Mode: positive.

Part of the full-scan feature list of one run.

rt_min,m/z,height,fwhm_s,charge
0.64,158.010,1.3e1,6,-
0.64,107.947,8.1e0,4,-
0.65,117.935,1.5e1,4,-
0.69,146.167,5.3e1,5,-
0.70,582.895,5.9e1,4,-
0.70,556.863,5.8e1,3,-
0.70,100.025,5.4e1,4,-
0.71,584.892,6.0e1,4,-
0.71,870.826,5.8e1,3,-
0.71,645.855,5.4e1,4,-
0.71,110.317,5.2e1,3,-
0.71,757.829,4.7e1,4,-
0.71,726.858,4.1e1,3,-
0.71,132.998,3.8e1,4,-
0.71,468.923,3.2e1,4,-
0.71,984.806,3.1e1,4,-
0.71,149.957,3.1e1,3,-
0.71,185.960,3.1e1,3,-
0.71,329.896,2.1e1,3,-
0.71,110.262,2.0e1,3,-
0.71,884.809,1.8e1,4,-
0.71,598.849,1.7e1,2,-
0.72,110.680,4.2e1,3,-
0.72,244.874,3.9e1,3,-
0.72,301.897,3.8e1,5,-
0.72,698.852,3.5e1,3,-
0.72,130.021,3.1e1,3,-
0.72,646.829,3.1e1,3,-
0.72,530.868,2.7e1,4,-
0.72,156.016,2.2e1,4,-
0.72,811.841,2.1e1,3,-
0.72,654.832,2.0e1,3,-
0.72,874.806,1.9e1,4,-
0.72,788.789,1.8e1,3,-
0.72,153.951,1.6e1,3,-
0.72,799.836,1.3e1,3,-
0.72,105.965,1.3e1,3,-
0.73,263.934,5.3e1,3,-
0.73,416.882,4.3e1,4,-
0.73,105.005,3.3e1,4,-
0.73,152.037,3.1e1,3,-
0.73,901.777,2.1e1,3,-
0.84,187.028,5.2e1,3,-
0.85,298.997,4.5e1,3,-
0.87,221.027,2.9e1,4,-
0.91,314.077,5.2e1,5,-
0.91,515.120,3.7e1,6,-
0.92,115.042,3.2e1,5,-
0.93,265.012,6.1e1,4,-
0.93,187.110,5.5e1,3,-
0.93,272.173,4.7e1,2,-
0.93,396.039,3.3e1,6,-
0.93,157.016,2.6e1,3,-
0.93,174.075,2.6e1,4,-
0.94,645.165,5.9e1,3,-
0.94,728.143,5.6e1,4,-
0.94,805.184,3.7e1,4,-
0.95,739.157,5.1e1,3,-
0.95,396.033,3.6e1,3,-
0.96,386.034,3.7e1,3,-
0.96,995.035,2.2e1,2,-
0.96,105.110,1.6e1,11,-
0.97,585.108,4.2e1,3,-
0.98,279.035,3.0e1,3,-
0.98,113.023,2.4e1,3,-
0.98,625.072,2.4e1,3,-
0.98,184.075,2.0e1,5,-
0.99,169.013,4.9e1,4,-
0.99,652.933,2.6e1,3,-
0.99,304.158,2.2e1,6,-
0.99,143.037,1.5e1,4,-
1.00,138.052,3.8e1,4,-
1.00,519.009,3.7e1,5,-
1.00,174.891,3.6e1,7,-
1.01,219.024,2.8e1,3,-
1.01,463.067,2.0e1,6,-
1.01,531.981,1.0e1,5,-
1.02,455.120,3.6e1,5,-
1.02,264.017,3.1e1,5,-
1.02,476.167,2.9e1,5,-
1.03,113.964,1.2e1,3,-
1.03,805.173,1.0e1,3,-
1.04,455.006,1.4e1,4,-
1.04,291.022,1.1e1,5,-
1.04,837.131,1.0e1,6,-
1.05,314.966,1.1e1,4,-
1.06,147.078,3.3e1,5,-
1.06,723.199,1.2e1,4,-
1.08,138.052,2.5e1,5,-
1.08,476.159,1.4e1,3,-
1.09,499.103,1.2e1,5,-
1.10,242.988,4.0e1,2,-
1.10,517.007,2.8e1,4,-
1.10,205.950,1.3e1,5,-
1.12,242.993,4.3e1,3,-
1.12,106.051,8.1e0,6,-
1.13,501.000,9.1e0,4,-
1.13,463.040,9.1e0,4,-
1.13,158.961,7.1e0,5,-
1.14,123.047,2.6e1,5,-
1.14,115.040,1.6e1,10,-
1.14,159.948,1.4e1,3,-
1.14,369.011,1.2e1,3,-
1.15,105.114,1.0e1,3,-
1.15,111.009,8.1e0,4,-
1.18,110.009,7.1e0,5,-
1.18,187.952,6.6e0,4,-
1.18,455.111,1.5e1,4,-
1.19,157.016,2.1e1,4,-
1.19,544.144,1.8e1,4,-
1.20,247.044,3.0e1,6,-
1.20,129.019,2.1e1,6,-
1.20,138.999,2.1e1,2,-
1.21,230.993,3.4e1,7,-
1.21,127.037,1.4e1,4,-
1.23,362.997,4.5e1,4,-
1.23,143.031,1.2e1,7,-
1.23,242.992,1.6e1,5,-
1.24,147.078,2.3e1,4,-
1.24,134.054,1.1e1,3,-
1.24,392.976,8.1e0,3,-
1.26,150.066,2.1e1,4,-
1.26,281.040,1.0e1,8,-
1.27,158.965,1.8e1,6,-
1.29,139.006,2.7e1,5,-
1.29,495.018,1.3e1,3,-
1.29,101.023,1.4e1,4,-
1.29,278.118,1.1e1,4,-
1.30,338.095,2.0e1,5,-
1.30,133.061,1.9e1,4,-
1.30,452.999,8.1e0,4,-
1.31,460.202,3.8e1,4,-
1.31,304.160,1.1e1,2,-
1.31,134.051,1.0e1,5,-
1.31,202.957,7.1e0,5,-
1.32,116.075,1.1e1,4,-
1.32,440.024,1.0e1,5,-
1.33,161.091,5.5e1,3,-
1.33,350.080,4.8e1,3,-
1.33,386.031,4.5e1,3,-
1.34,124.041,5.1e1,3,-
1.34,139.003,2.8e1,4,-
1.35,129.017,3.9e1,10,-
1.35,189.043,2.0e1,6,-
1.37,230.999,3.1e1,3,-
1.37,147.032,8.1e0,4,-
1.38,130.966,1.2e1,11,-
1.39,201.959,8.3e0,7,-
1.40,165.057,3.4e1,5,-
1.40,116.070,9.1e0,8,-
1.40,269.977,1.4e1,3,-
1.41,127.041,1.0e1,4,-
1.41,102.056,1.0e1,5,-
1.42,104.055,4.0e1,6,-
1.42,141.959,3.0e1,11,-
1.42,175.028,1.8e1,5,-
1.42,166.063,1.4e1,4,-
1.42,115.037,1.1e1,7,-
1.43,130.051,2.8e1,6,-
1.44,158.963,2.7e1,10,-
1.44,243.987,1.4e1,5,-
1.44,314.969,1.3e1,6,-
1.45,138.051,8.1e0,5,-
1.45,113.962,1.2e1,6,-
1.46,118.090,1.9e1,5,-
1.46,329.934,1.5e1,3,-
1.46,201.956,1.4e1,4,-
1.46,588.061,1.1e1,5,-
1.47,287.975,2.0e1,5,-
1.47,114.072,8.1e0,3,-
1.48,148.063,2.8e1,3,-
1.49,141.018,5.1e1,4,-
1.49,450.979,4.9e1,6,-
1.49,452.980,2.4e1,4,-
1.49,228.053,2.4e1,4,-
1.49,464.987,1.8e1,5,-
1.50,143.035,5.2e1,7,-
1.51,440.980,5.4e1,3,-
1.51,133.060,1.7e1,4,-
1.51,263.007,1.5e1,7,-
1.51,115.037,1.1e1,3,-
1.51,157.014,5.4e1,6,-
1.51,111.009,5.1e1,7,-
1.51,175.023,3.6e1,4,-
1.51,147.030,3.5e1,5,-
1.51,166.068,1.7e1,7,-
1.51,436.993,1.5e1,6,-
1.52,406.145,3.7e1,5,-
1.52,343.948,7.1e0,8,-
1.53,148.059,2.4e1,6,-
1.53,382.012,1.5e1,5,-
1.53,113.967,1.4e1,3,-
1.54,568.139,3.6e1,3,-
1.54,263.958,2.2e1,4,-
1.54,314.981,1.3e1,3,-
1.54,363.548,1.2e1,5,-
1.54,106.046,9.5e0,3,-
1.56,229.155,5.8e1,5,-
1.56,328.565,7.1e0,4,-
1.57,143.952,1.3e1,6,-
